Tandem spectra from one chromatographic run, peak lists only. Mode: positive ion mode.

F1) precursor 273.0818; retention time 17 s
161.029/100.0
143.019/81.1
173.030/77.1
155.019/32.1
203.040/29.8
185.030/18.2
162.032/16.1
119.019/13.9
163.029/13.0
144.021/12.2
131.019/10.8
174.032/10.6
85.029/9.3
175.026/8.7
127.039/8.5
191.041/7.8
145.018/7.4
97.027/7.3

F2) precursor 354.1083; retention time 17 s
245.050/100.0
203.041/42.2
173.029/28.5
263.061/28.0
185.030/27.3
143.019/23.1
161.029/22.0
246.052/21.3
127.039/14.2
183.050/12.6
155.019/11.9
247.048/11.9
215.041/11.3
275.061/10.2
227.040/9.3
85.029/9.2
257.048/8.9
174.033/8.4

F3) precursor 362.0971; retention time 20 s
203.052/100.0
185.042/29.1
191.039/17.0
127.038/16.9
261.029/13.5
145.049/12.2
279.039/9.7
189.007/9.6
200.044/8.7
155.030/7.5
237.026/7.0
161.029/6.9
97.028/6.8
173.030/6.6
219.018/6.4
182.032/6.0
158.994/5.4
177.007/5.3

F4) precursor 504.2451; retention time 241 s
120.080/100.0
133.061/24.2
121.084/13.1
197.130/10.3
263.100/8.2
280.131/8.1
177.054/5.1

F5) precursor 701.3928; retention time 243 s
701.393/100.0
644.015/3.9
188.034/2.8

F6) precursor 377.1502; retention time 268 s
377.150/100.0
361.121/11.6
362.120/11.4
330.077/7.8
347.101/5.4
333.117/4.7
288.122/4.2
332.115/4.2
319.107/3.4
149.062/3.3

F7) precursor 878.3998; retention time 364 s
308.126/100.0
309.130/18.2
326.136/10.6

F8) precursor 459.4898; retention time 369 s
230.248/100.0
231.253/12.1
424.306/11.5
406.294/3.4
304.266/3.1

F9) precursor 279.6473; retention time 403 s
184.074/100.0
125.000/59.3
240.100/25.5
104.107/21.1
216.977/18.2
181.026/16.0
180.959/15.0
198.966/15.0
154.941/14.8
172.954/12.4
139.032/12.1
190.963/12.1
86.098/10.8
112.991/10.5
131.002/10.4
136.932/9.9
149.012/7.8
162.945/6.5

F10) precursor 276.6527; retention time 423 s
184.073/100.0
104.108/65.3
198.969/26.2
154.941/24.4
124.999/23.7
216.979/23.7
180.957/22.2
162.949/21.1
149.010/19.8
112.992/19.7
139.031/17.7
131.002/17.3
228.978/12.5
185.074/12.3
217.989/11.1
190.963/9.1
118.914/8.6
81.069/8.4

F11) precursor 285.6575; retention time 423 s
184.074/100.0
104.107/46.7
216.979/38.8
154.942/24.2
149.012/21.1
136.929/20.8
190.963/17.9
180.959/17.8
228.982/17.3
198.970/16.7
125.000/15.7
162.947/15.2
172.954/14.0
112.990/11.9
258.046/11.6
244.025/9.3
139.031/8.5
131.005/7.7

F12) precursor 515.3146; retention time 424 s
459.248/100.0
104.108/47.5
313.275/23.6
146.981/15.3
460.251/13.6
184.073/13.2
478.329/9.6
86.097/7.3
515.311/3.9
485.778/3.6
314.273/3.6
479.326/3.4

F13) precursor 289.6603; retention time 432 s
184.074/100.0
256.003/43.7
104.107/43.0
214.939/30.4
125.001/29.2
216.977/28.4
131.002/24.6
240.100/22.5
228.979/16.5
180.956/16.4
149.013/15.0
196.929/13.6
136.930/13.0
274.014/12.9
112.991/12.7
198.968/12.1
252.953/11.7
154.940/11.5

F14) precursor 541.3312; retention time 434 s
539.319/100.0
485.264/15.9
184.074/4.9
104.107/4.9
339.290/4.5
541.325/4.5

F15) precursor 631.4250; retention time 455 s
353.200/100.0
335.189/24.5
354.202/19.8
371.210/17.1
337.105/14.8
631.430/9.3
231.090/7.5
271.119/5.6
319.225/4.7
336.189/4.2
372.211/3.7

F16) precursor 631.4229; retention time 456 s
353.200/100.0
335.191/21.2
354.204/18.7
371.208/13.9
231.090/10.9
631.429/9.6
337.107/5.6
247.086/5.6
336.193/4.5
372.214/4.4

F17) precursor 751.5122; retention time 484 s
751.518/100.0
291.231/5.9
247.207/5.0

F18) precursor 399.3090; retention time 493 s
399.309/100.0
231.080/10.7
175.013/10.6
217.111/4.5

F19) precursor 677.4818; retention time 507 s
677.483/100.0
577.515/3.4
576.511/2.3

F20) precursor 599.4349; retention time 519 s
337.206/100.0
338.209/23.1
355.215/16.8
319.197/14.4
356.220/4.6

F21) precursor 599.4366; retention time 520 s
337.204/100.0
355.215/21.8
338.210/14.5
319.193/13.5
339.205/5.0
356.223/4.1

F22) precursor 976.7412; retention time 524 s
304.263/100.0
306.279/65.3
575.505/56.3
573.488/32.0
576.509/23.8
305.266/23.5
282.280/22.8
307.283/13.0
574.495/12.3
597.493/9.3
283.282/6.9
577.513/6.6
308.294/5.0
598.486/3.5

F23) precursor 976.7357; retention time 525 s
304.265/100.0
306.279/82.1
575.504/64.7
282.279/30.6
573.487/29.5
576.510/22.9
305.265/20.1
307.279/16.4
574.490/14.9
577.512/8.0
597.486/7.8
308.292/5.5
283.283/5.3
598.487/3.8
601.521/3.2

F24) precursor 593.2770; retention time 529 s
593.276/100.0
533.260/9.5
493.391/6.7
534.256/5.8
460.219/3.8

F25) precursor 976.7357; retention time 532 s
304.264/100.0
306.280/64.0
575.504/57.2
573.488/33.8
305.266/23.9
576.506/23.4
282.279/23.3
574.492/13.2
597.487/12.1
307.282/10.2
577.513/8.9
308.299/6.4
283.282/5.2

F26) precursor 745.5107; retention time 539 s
745.508/100.0
603.534/10.6
184.074/7.6
311.291/3.9
308.298/3.8
601.509/3.8
575.504/3.6

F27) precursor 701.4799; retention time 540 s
701.482/100.0
601.518/22.3
600.509/13.5
603.529/9.3
602.523/7.1
95.087/4.1
604.541/3.4

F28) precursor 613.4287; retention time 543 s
613.428/100.0
328.231/98.5
327.227/89.7
329.231/10.0
595.543/9.3
611.418/8.0
558.033/3.5

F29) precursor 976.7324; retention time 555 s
304.264/100.0
306.279/68.6
575.505/59.5
573.490/29.0
282.280/25.0
576.508/20.3
305.267/19.7
307.282/11.6
574.491/10.6
597.485/10.0
283.283/6.6
577.516/5.7
598.491/4.5
308.290/4.4
601.520/3.0

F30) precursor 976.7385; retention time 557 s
304.263/100.0
306.279/63.7
575.505/59.7
573.487/29.2
282.280/21.6
576.508/17.8
305.267/15.4
307.283/11.7
574.496/10.7
597.488/10.5
577.513/7.7
598.491/5.1
283.281/3.6
308.294/3.6

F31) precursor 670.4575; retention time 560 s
670.456/100.0
575.504/17.1
576.511/8.7
667.398/8.3
668.427/6.0
573.490/5.1
577.531/4.8
622.024/3.9

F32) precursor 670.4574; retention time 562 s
670.456/100.0
575.505/20.3
622.029/8.8
667.410/7.6
573.482/7.2
576.512/5.9
668.405/5.4

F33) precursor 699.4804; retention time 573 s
699.478/100.0
599.505/52.7
601.519/26.9
600.500/25.1
603.535/17.2
337.273/11.5
263.233/8.5
602.529/7.3
155.008/7.0
149.134/6.7
265.257/6.1
137.135/4.3
339.287/4.2
577.517/4.1
264.238/4.0
245.230/4.0
120.965/3.8

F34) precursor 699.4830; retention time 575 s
699.474/100.0
599.502/69.0
601.516/31.4
600.506/30.1
603.531/17.4
263.239/16.5
337.276/13.5
339.286/11.7
109.101/10.9
384.329/9.2
602.521/8.2
121.100/7.5
155.009/7.4
665.605/6.1
264.240/5.9
401.358/5.8
245.232/5.7
265.250/5.5

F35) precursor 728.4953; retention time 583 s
728.497/100.0
184.074/5.8
631.566/4.0
589.479/3.6
575.503/3.1

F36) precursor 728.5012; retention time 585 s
728.497/100.0
184.077/8.4
725.496/2.9
277.218/2.9

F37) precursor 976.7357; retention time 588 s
304.264/100.0
306.280/64.1
575.504/61.7
573.488/27.5
576.506/26.6
305.266/22.6
282.279/22.3
307.283/16.4
574.493/11.0
597.488/9.3
598.490/5.3
577.513/4.9
308.289/4.2
283.283/4.0
239.236/3.5

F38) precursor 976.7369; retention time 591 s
304.264/100.0
306.278/60.0
575.504/54.9
573.489/22.8
282.280/21.3
576.505/19.8
305.268/18.3
307.282/15.5
574.490/9.3
597.484/6.5
283.283/5.4
577.512/4.4
308.295/4.2
598.489/3.4

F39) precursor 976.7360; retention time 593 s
304.264/100.0
306.279/70.0
575.504/61.4
573.489/31.5
576.507/27.3
282.280/21.4
305.266/21.2
307.283/14.0
574.491/12.5
597.487/10.5
577.510/4.7
308.290/4.6
598.493/4.6

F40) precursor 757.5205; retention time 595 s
184.073/100.0
757.519/38.3
185.076/4.3
755.455/3.5

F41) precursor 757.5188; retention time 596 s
184.073/100.0
757.518/55.5
755.448/3.7
575.504/3.2

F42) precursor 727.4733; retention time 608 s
727.471/100.0
704.967/4.2
704.463/3.6
631.489/3.1
631.566/2.7
725.497/2.7
293.208/2.6
627.522/2.5
184.073/2.4
626.528/2.3
605.556/2.1

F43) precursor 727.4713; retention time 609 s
727.470/100.0
725.432/6.1
704.975/5.6
631.504/3.1
704.475/3.1
629.549/2.9
87.043/2.8
627.460/2.7
184.074/2.4
293.210/2.3
604.542/2.2

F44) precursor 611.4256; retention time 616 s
611.424/100.0
611.925/78.7
611.348/6.9
610.346/5.5

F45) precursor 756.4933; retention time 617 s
184.074/100.0
756.493/97.4
733.486/4.1

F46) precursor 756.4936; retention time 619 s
756.492/100.0
184.073/77.5
733.491/6.4
185.079/4.3
575.501/3.5
733.982/3.2

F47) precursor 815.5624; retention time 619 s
184.073/100.0
815.561/89.1
337.106/10.2
185.076/5.1
563.379/3.1

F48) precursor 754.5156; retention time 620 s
184.073/100.0
733.486/12.9
475.289/8.1
591.375/7.6
733.984/7.2
649.416/5.5
579.536/5.2
654.491/5.2

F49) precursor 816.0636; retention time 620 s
184.073/100.0
816.062/87.8
814.548/9.7
185.074/5.1
447.294/3.6

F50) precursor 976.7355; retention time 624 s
304.264/100.0
575.503/64.0
306.278/59.8
573.488/28.2
282.279/23.4
576.509/22.9
305.266/20.3
597.490/13.7
307.284/12.2
574.492/9.0
598.492/5.2
577.517/5.1
283.284/4.9
239.237/3.2

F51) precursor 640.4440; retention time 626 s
640.443/100.0

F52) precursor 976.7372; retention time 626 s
304.264/100.0
575.504/66.1
306.279/65.4
576.506/27.3
305.267/27.2
573.489/24.0
282.278/19.9
574.492/14.8
307.283/13.1
577.513/7.3
597.490/6.7
283.283/3.5
601.512/3.0

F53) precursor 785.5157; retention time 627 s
184.073/100.0
785.514/32.8
185.076/4.4

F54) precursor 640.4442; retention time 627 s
640.443/100.0
639.409/6.6

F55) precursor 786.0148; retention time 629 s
184.073/100.0
786.015/36.9
185.076/4.0

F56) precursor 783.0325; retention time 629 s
184.074/100.0
185.078/3.3

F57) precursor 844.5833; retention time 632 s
184.073/100.0
844.580/98.2
842.666/11.8
185.078/9.5

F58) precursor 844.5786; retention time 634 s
184.073/100.0
844.581/98.1
842.668/9.1
185.074/5.9
679.460/3.7

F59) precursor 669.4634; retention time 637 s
669.466/100.0
667.402/31.8
575.507/19.6
573.489/6.0

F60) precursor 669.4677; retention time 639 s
669.465/100.0
667.398/36.0
575.505/13.7
573.488/6.0
417.376/4.1
311.219/3.8

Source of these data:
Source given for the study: food metagenome
Mass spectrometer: maXis
Study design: Global FoodOmics survey of grain, nut, seed and legume foods, each extracted with ethanol and profiled by untargeted LC-MS/MS. The runs compare food types; no intervention is applied.
Preparation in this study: Standard ethanol extraction; C18 reversed-phase UHPLC; Bruker maXis Impact QTOF, positive polarity LC-MS/MS.
Extract: ethanol
Material: forbidden rice
Method: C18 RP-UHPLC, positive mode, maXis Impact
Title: GFOP - Food - Plate11 grain nut
